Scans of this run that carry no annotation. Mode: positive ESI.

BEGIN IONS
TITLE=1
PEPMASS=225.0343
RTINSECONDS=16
90.9762 2
96.9213 4
98.9201 4
104.9930 100
105.9982 4
116.9929 9
135.0021 14
156.0428 3
164.0140 3
165.0132 9
166.0815 5
167.0320 19
END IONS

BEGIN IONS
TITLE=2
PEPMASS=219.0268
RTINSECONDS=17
80.9451 2
82.9513 3
90.9782 5
104.1089 3
117.0416 2
138.1001 3
146.0704 3
147.0918 2
150.9776 33
152.9840 3
158.1164 3
158.9649 2
159.0265 1
159.0544 3
160.0400 2
161.1344 3
162.0574 6
162.1481 2
201.0271 2
219.0269 100
END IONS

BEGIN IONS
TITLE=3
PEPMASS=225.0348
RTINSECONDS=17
82.0615 2
90.9760 15
96.9221 4
98.0648 3
104.9932 100
112.8967 7
113.0186 3
114.8939 9
116.9934 30
117.9990 4
125.0212 7
131.0084 3
135.0048 29
140.9971 3
158.9715 3
165.0115 17
166.0131 3
166.0803 3
167.0320 38
171.0067 5
180.9013 2
185.0534 3
208.0962 4
END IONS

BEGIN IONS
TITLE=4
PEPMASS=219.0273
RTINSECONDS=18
82.9422 3
104.1087 4
135.0002 4
140.0668 3
146.0667 2
150.9789 64
151.9797 12
152.9732 5
159.0323 8
159.1221 5
160.0364 3
160.0825 2
162.1090 3
203.0544 6
219.0274 100
END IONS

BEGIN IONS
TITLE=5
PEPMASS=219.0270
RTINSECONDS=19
80.9518 3
82.9451 2
85.0299 15
90.9809 5
100.1151 5
104.1079 4
120.0034 2
133.0369 4
135.0052 8
138.1028 4
149.9917 2
150.9787 100
151.9854 3
152.9758 3
159.0251 9
159.0653 3
162.1093 16
188.1307 3
203.0558 6
219.0282 71
END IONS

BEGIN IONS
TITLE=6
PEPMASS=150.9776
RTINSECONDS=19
82.9469 5
90.9770 8
104.0527 13
120.9877 3
133.0334 40
150.9785 100
END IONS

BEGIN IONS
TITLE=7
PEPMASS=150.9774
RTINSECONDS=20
78.9571 4
90.9774 4
102.0570 25
104.0519 30
106.0443 7
132.9591 6
133.0332 21
134.0317 4
150.9762 100
END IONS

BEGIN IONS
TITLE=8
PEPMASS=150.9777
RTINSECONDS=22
84.0454 6
87.0254 6
97.0263 8
104.0542 80
105.0553 29
113.9751 6
133.0329 100
134.0387 6
135.1773 3
136.0471 7
150.9772 42
END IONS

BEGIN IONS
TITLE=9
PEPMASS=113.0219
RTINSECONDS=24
86.0715 42
95.0253 24
96.0064 10
113.0220 100
END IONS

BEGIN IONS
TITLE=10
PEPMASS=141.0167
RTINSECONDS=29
81.0327 16
95.0091 8
95.0594 5
95.0882 11
99.0822 10
141.0172 100
END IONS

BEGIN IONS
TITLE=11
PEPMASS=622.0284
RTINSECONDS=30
165.9443 2
206.9688 2
212.9166 2
225.9272 3
227.9275 2
228.9202 2
243.9434 2
245.9369 2
246.9236 2
247.9376 2
248.9158 4
254.9226 2
267.9420 3
274.9294 2
287.9423 2
288.9283 2
289.9474 2
309.9516 3
311.9468 2
329.9674 2
393.9729 4
413.9729 2
455.9899 3
457.9901 2
540.0042 13
541.0031 2
558.0175 6
622.0278 100
END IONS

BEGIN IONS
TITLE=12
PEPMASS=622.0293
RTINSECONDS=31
167.9406 1
212.9172 3
225.9291 2
227.9239 3
228.9152 2
229.9211 2
232.9245 2
245.9369 2
246.9180 2
247.9320 3
248.9228 1
267.9382 2
269.9342 2
289.9475 3
290.9303 1
311.9471 1
331.9562 4
351.9587 2
373.9654 1
393.9693 2
415.9710 3
455.9894 2
475.9865 3
477.9894 3
540.0076 10
541.0010 1
558.0178 4
622.0306 100
END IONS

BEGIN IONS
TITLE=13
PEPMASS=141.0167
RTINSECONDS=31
81.0325 5
81.0501 5
95.0597 4
99.0438 6
99.0823 3
125.0682 5
125.0988 6
141.0176 100
END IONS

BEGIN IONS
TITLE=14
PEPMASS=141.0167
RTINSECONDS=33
81.0351 7
99.0446 6
110.9538 5
123.0011 3
141.0178 100
END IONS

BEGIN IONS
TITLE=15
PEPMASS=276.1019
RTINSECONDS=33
84.0443 4
86.0969 2
132.1033 4
141.0120 22
142.0211 3
143.0289 3
144.9572 2
157.0101 3
166.9909 4
185.0046 3
185.0634 11
190.9635 3
200.0864 100
201.0930 10
202.0812 5
202.0976 6
217.0289 3
232.1114 3
232.9807 5
244.0757 21
245.0777 3
276.1022 51
END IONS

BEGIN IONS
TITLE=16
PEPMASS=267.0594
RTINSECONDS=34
87.0452 6
87.1011 2
105.0557 3
122.0753 2
132.1021 16
137.0464 100
138.0478 3
148.0023 2
169.0363 3
248.0352 3
258.0432 2
267.0612 32
END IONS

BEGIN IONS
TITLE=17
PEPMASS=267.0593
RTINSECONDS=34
86.0986 7
87.0440 18
87.1025 6
105.0602 5
106.9393 3
119.0410 7
130.0901 4
132.1037 20
133.0961 3
134.0330 3
135.0160 10
137.0115 5
137.0459 100
149.9428 3
150.0564 2
153.0440 3
163.0348 4
164.0847 4
171.9693 4
173.9655 4
206.0239 3
229.8633 2
248.0309 3
267.0589 55
END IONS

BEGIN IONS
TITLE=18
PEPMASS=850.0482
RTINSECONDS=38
113.0349 7
120.9626 3
132.1040 6
155.9828 4
183.0847 3
227.9274 5
231.0487 3
245.9374 4
246.9235 4
267.0572 27
268.0618 3
299.9179 4
313.0263 3
319.9370 3
322.1017 4
350.0143 3
411.9340 4
431.9505 3
511.1307 8
515.9629 3
552.0127 5
563.9759 3
655.9713 7
675.9783 9
807.9236 6
807.9966 100
809.0055 26
850.0403 10
END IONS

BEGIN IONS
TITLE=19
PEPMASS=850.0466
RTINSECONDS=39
137.0495 4
142.9481 3
153.0042 3
162.9687 3
175.9862 3
184.9903 3
221.0915 3
229.1073 5
245.0666 3
245.9382 11
248.9119 5
255.1326 4
267.0622 7
269.0950 4
297.9280 5
316.1421 3
319.9390 5
344.1021 4
359.9526 7
451.9538 4
462.0012 4
469.9265 3
471.9553 3
675.9790 8
807.9288 4
808.0034 100
809.0034 14
811.0225 3
END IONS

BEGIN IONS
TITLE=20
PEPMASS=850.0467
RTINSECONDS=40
154.9713 3
166.0269 3
195.0760 3
216.9483 3
221.9543 3
227.9229 7
246.9224 4
247.9095 5
248.9182 5
299.9256 4
310.9029 3
322.1114 3
336.0189 3
339.9389 5
507.7248 3
523.9570 3
543.9501 5
570.1509 4
590.1682 3
617.9930 3
635.1348 3
657.1257 7
675.9754 8
676.0295 3
808.0034 100
808.9984 21
810.0067 3
850.0412 14
END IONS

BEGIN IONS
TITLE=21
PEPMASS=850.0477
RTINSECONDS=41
126.9768 4
137.0419 4
175.9898 3
180.9157 4
185.9525 3
186.1087 4
206.9720 4
212.9153 9
212.9487 3
226.9054 4
227.9270 11
229.9329 4
237.9793 4
245.9375 3
320.9223 4
336.9466 5
341.9294 3
360.9684 3
390.9998 3
451.9612 4
459.8019 3
480.0077 4
491.0228 4
675.9752 7
703.9595 4
807.9974 100
808.9983 13
850.0586 16
END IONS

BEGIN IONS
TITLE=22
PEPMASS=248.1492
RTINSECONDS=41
81.0721 6
85.0299 23
86.0303 3
98.9838 5
136.0623 4
142.0765 6
143.0349 5
143.0936 4
146.0429 6
148.9906 4
159.1388 5
162.9676 4
173.9547 6
177.0322 7
177.9790 6
187.0941 7
188.9827 5
196.0000 6
202.9384 5
203.0489 5
204.9868 4
206.9844 9
221.0074 5
222.9293 6
230.1316 7
230.9968 4
244.0890 6
248.1470 100
END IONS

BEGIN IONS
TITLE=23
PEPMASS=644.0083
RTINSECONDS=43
159.0769 16
170.0264 23
176.0386 21
190.9826 20
193.0610 30
198.1237 13
204.0648 14
218.0642 15
222.8745 9
230.1002 14
231.0519 17
252.0362 13
255.1004 15
271.8453 13
271.9951 19
302.0038 18
303.0752 15
307.0583 18
322.0939 17
329.0061 18
348.0677 14
348.1182 12
383.1033 16
411.8301 10
418.9434 10
470.0294 17
497.0462 15
644.0054 100
END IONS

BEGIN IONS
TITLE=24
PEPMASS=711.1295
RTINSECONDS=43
130.0510 13
132.9899 8
139.0352 7
176.0342 6
178.0330 6
185.0435 7
202.0435 6
231.0411 42
235.0227 10
265.9589 6
298.0509 6
313.9548 7
320.0391 7
331.8802 8
355.0731 21
355.1387 6
365.1172 7
388.1142 8
408.9882 6
461.9092 6
484.1201 11
506.0960 6
529.8674 6
540.1346 7
611.0685 7
613.1595 100
614.1512 14
616.1546 6
END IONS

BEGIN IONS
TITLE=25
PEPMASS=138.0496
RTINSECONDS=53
91.0537 17
94.0410 21
95.0605 24
109.0632 18
110.0313 39
118.9417 20
119.0355 76
120.0517 18
138.0507 100
END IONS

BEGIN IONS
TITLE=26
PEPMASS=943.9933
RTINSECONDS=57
85.0295 6
137.0432 17
175.0609 6
186.1097 6
229.9218 6
231.0482 4
231.0856 6
269.0887 5
285.0899 9
294.1174 6
307.0572 7
347.8504 5
357.9180 6
358.9756 5
395.0061 9
405.9637 5
427.1003 8
449.0840 7
491.8919 4
515.0756 6
550.8695 5
575.0237 6
608.1469 5
669.0704 8
724.2288 6
764.0295 6
842.4512 8
943.9891 100
END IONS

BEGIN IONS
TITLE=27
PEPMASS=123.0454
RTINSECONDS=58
77.0421 13
84.0812 5
95.0508 23
123.0479 100
END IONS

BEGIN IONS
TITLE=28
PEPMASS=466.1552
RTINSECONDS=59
115.0421 5
123.0544 5
135.0296 5
136.0147 29
153.0410 100
154.0349 11
154.9152 5
155.1393 6
165.0518 5
170.9215 5
183.0898 7
184.0735 6
188.0288 7
198.0448 5
272.9418 5
284.9530 7
285.0803 27
286.0964 11
288.8969 5
291.0752 4
294.1474 6
295.0409 6
333.9833 6
368.0285 4
392.9909 6
393.0669 5
393.0955 6
463.1655 5
END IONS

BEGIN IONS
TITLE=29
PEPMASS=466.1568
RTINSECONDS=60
110.0408 6
115.0389 4
133.0487 11
138.0633 6
153.0420 100
154.0434 12
158.9119 4
162.0223 4
180.9034 3
182.0843 5
188.0339 5
212.9221 4
219.0710 3
222.0762 5
242.0610 5
258.0757 4
268.1402 4
285.0844 60
286.0860 10
307.0925 5
308.0762 3
325.0237 5
333.9706 4
365.9018 4
367.9236 5
378.2304 4
422.0310 4
422.1442 6
END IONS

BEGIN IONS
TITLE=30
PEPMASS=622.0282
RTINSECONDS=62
186.9646 2
204.9758 2
212.9145 2
225.9301 1
227.9284 4
232.9242 2
245.9379 2
246.9219 1
247.9372 2
248.9160 1
267.9409 2
269.9333 2
287.9463 3
289.9445 1
290.9320 2
292.9195 1
331.9562 2
332.9331 1
351.9575 3
393.9716 3
413.9780 4
415.9786 3
455.9908 2
475.9914 3
477.9932 2
540.0060 10
558.0240 2
622.0284 100
END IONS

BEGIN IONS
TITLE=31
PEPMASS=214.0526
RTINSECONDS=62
76.0235 37
84.0427 36
86.0993 25
97.0308 16
130.0540 38
135.0439 32
137.0965 22
139.0752 29
141.0620 27
142.0312 28
147.0272 27
153.0621 22
162.0232 100
166.0977 30
168.1131 32
169.0584 69
177.9966 28
179.0251 22
179.0511 22
182.9166 9
194.0145 18
199.0537 30
END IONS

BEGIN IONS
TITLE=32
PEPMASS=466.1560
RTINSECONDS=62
115.0414 11
130.0492 6
133.0541 7
134.0468 6
142.9479 9
153.0404 100
154.0432 4
174.9695 6
177.0327 6
179.0813 4
184.0627 4
201.0956 5
204.0610 4
224.9700 6
226.0491 6
230.0537 7
234.0579 6
239.1012 6
247.1289 5
281.0196 6
285.0819 29
286.0956 5
299.0099 6
315.1203 7
364.0201 7
366.0641 4
404.0788 5
432.2621 7
END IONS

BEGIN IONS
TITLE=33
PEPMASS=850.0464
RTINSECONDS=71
133.9779 3
153.9924 4
175.0168 4
196.0657 3
202.9721 3
246.9207 7
247.9357 6
252.0791 4
299.9272 3
307.0408 3
307.0688 4
311.1588 3
319.9399 4
329.0888 4
342.0341 3
387.9450 3
427.0933 6
449.0771 3
451.9508 3
543.9625 9
594.0193 3
603.8457 3
635.1364 3
675.9786 9
807.9962 100
809.0107 12
810.0014 5
850.0408 14
END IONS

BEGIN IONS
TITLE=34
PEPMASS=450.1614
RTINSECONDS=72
84.0438 9
86.0332 7
86.1029 9
87.0989 8
110.0368 8
115.0403 12
124.9698 8
132.1048 17
133.0474 16
136.0112 9
153.0407 100
154.0835 7
159.0938 9
160.9475 8
166.0861 23
168.0637 18
193.0640 8
219.0025 7
262.9354 8
284.0713 10
285.0833 52
301.0862 8
305.0001 9
307.0670 9
308.1792 7
317.1132 8
317.2463 8
322.0335 7
END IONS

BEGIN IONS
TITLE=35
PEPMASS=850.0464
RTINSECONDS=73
143.0315 3
188.0711 7
195.0353 4
227.9251 5
228.9126 4
232.9219 3
245.9396 5
249.9263 3
265.9592 5
297.9617 3
298.0490 3
307.0635 4
319.9386 6
394.9572 3
403.9709 3
427.0842 3
429.9502 3
449.9648 3
482.9868 3
543.9754 4
635.9604 3
675.9850 7
807.6479 3
808.0032 100
808.0756 3
808.9968 19
814.1588 3
850.0427 13
END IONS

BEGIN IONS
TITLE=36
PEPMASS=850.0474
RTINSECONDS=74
111.0729 4
120.0764 5
147.9916 4
164.9218 4
166.0878 4
188.9162 4
225.0403 4
236.9556 4
245.9349 8
246.9184 6
248.9152 4
279.9138 4
285.0885 4
298.0581 7
321.9238 4
339.9417 7
431.9520 4
465.4435 4
543.9645 6
563.9731 4
625.7299 4
675.9844 19
701.9727 4
807.7520 4
808.0013 100
809.0076 19
810.0477 4
850.0359 17
END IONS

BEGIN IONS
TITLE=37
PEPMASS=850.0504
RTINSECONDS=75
175.9871 5
177.9812 3
216.9525 3
227.9234 7
235.9755 4
241.1161 4
243.0480 4
245.9401 10
248.9118 5
303.9630 4
337.9519 6
348.0028 4
360.9047 3
391.9247 4
427.1411 4
429.9593 5
431.9432 4
451.9783 5
478.9318 3
635.9671 4
655.9689 4
675.9976 7
676.9681 7
726.9564 4
807.9991 100
809.0103 28
810.0101 8
850.0512 18
END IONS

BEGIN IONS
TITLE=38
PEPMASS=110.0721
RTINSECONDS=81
81.0444 7
81.0697 12
110.0730 100
END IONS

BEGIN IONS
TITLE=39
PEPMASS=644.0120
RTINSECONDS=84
171.9918 9
215.9423 13
230.0948 16
320.0082 16
368.9417 4
374.0053 10
448.0583 8
450.0781 7
503.5212 11
512.8784 11
519.0856 7
584.8600 18
644.0110 100
END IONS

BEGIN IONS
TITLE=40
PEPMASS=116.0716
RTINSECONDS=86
75.0275 23
85.0251 11
87.0461 21
98.0300 7
116.0703 100
END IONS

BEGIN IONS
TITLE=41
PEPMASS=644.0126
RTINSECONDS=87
156.0727 9
180.8995 13
279.0593 12
307.0598 7
372.9015 7
386.8984 12
398.7957 7
398.9804 12
404.0500 12
409.8734 5
410.8976 9
503.9759 17
546.0523 7
551.0588 5
566.1317 11
644.0112 100
END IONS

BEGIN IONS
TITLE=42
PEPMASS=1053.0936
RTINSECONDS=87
116.0696 31
129.0546 7
132.1015 3
133.0982 100
135.1079 4
136.0573 3
156.0816 3
170.0979 3
225.9328 3
236.9684 3
250.9063 3
319.9374 3
371.3109 5
433.9391 4
472.0295 3
483.9514 4
602.9116 3
635.1660 5
655.9971 3
656.9706 3
657.9506 4
658.9922 3
677.9904 3
789.9844 4
790.9413 4
922.0065 83
923.0289 12
1021.4207 4
END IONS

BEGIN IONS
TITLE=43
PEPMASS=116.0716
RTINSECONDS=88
87.0445 6
111.0470 4
116.0726 100
END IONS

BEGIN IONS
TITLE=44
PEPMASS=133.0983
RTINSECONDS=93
86.0981 37
87.1017 8
115.0857 16
116.0725 100
133.0977 60
END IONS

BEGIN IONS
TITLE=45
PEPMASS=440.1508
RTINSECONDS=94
110.0744 11
111.0748 8
131.0467 6
133.0835 11
153.0399 17
156.0780 100
186.1055 9
188.9253 7
211.9657 5
248.8936 6
262.9790 6
263.0523 8
271.2367 6
274.9840 11
286.9401 7
287.0321 6
289.0776 7
301.7912 5
307.0818 5
310.1288 6
316.9812 6
323.0555 11
325.0718 6
438.1178 7
END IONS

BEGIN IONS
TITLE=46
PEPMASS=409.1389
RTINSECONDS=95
129.0669 9
132.1010 15
134.0225 21
136.0415 12
149.0241 11
154.0491 16
162.0163 8
178.0610 15
179.0533 7
188.0458 13
199.0712 6
217.0603 6
234.9252 12
255.0943 15
261.3018 5
280.0975 100
301.1746 11
307.0652 9
345.9879 12
348.0006 8
376.0280 11
391.1224 12
409.1447 44
END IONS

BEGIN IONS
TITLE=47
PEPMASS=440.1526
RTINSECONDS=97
83.0493 11
111.0770 11
156.0782 100
157.0767 24
158.0801 9
174.0674 7
175.0214 4
186.9729 11
225.9743 7
251.0554 9
294.0935 11
294.1320 8
298.1129 12
307.0590 18
322.1664 3
326.0021 7
338.1790 8
340.2031 5
341.0850 5
342.1803 8
354.8426 9
363.9228 7
367.6558 7
381.3228 5
397.2053 9
405.1344 9
438.1367 8
END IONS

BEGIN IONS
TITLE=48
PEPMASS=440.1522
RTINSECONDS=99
110.0689 15
133.0944 7
156.0471 5
156.0793 100
157.0793 22
162.0235 10
163.0326 5
184.0635 6
184.0870 6
188.9242 6
199.0678 5
232.8743 7
233.0573 6
235.0616 8
252.0805 9
274.0750 7
278.9893 6
294.1334 5
307.0128 9
307.0728 9
310.1265 7
329.1560 5
364.2038 10
387.7152 7
397.2058 5
402.0042 5
436.2944 5
440.1585 7
END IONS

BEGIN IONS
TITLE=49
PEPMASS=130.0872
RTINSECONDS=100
84.0803 38
86.0957 41
116.0667 6
130.0860 100
END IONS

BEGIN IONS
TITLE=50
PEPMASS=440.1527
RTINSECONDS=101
99.0468 8
110.0711 37
142.9465 5
156.0765 100
166.0535 6
168.0566 4
177.0622 9
203.9924 5
234.0335 7
286.7963 5
309.1160 4
342.7964 6
365.0047 6
376.1316 5
421.1147 4
END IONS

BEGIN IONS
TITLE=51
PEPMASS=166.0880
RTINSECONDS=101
103.0533 7
118.9436 2
119.0496 6
120.0813 100
121.0778 4
121.9654 4
124.0408 4
136.9541 5
148.0826 4
149.0223 4
149.0639 2
149.0871 3
149.9686 5
154.9547 4
166.0873 24
END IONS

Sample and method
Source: Mus musculus
Instrument: maXis 4G
Preparation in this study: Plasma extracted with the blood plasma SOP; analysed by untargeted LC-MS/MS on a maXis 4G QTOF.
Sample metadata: group: germ-free mouse
Title: Nobel twin study blood plasma
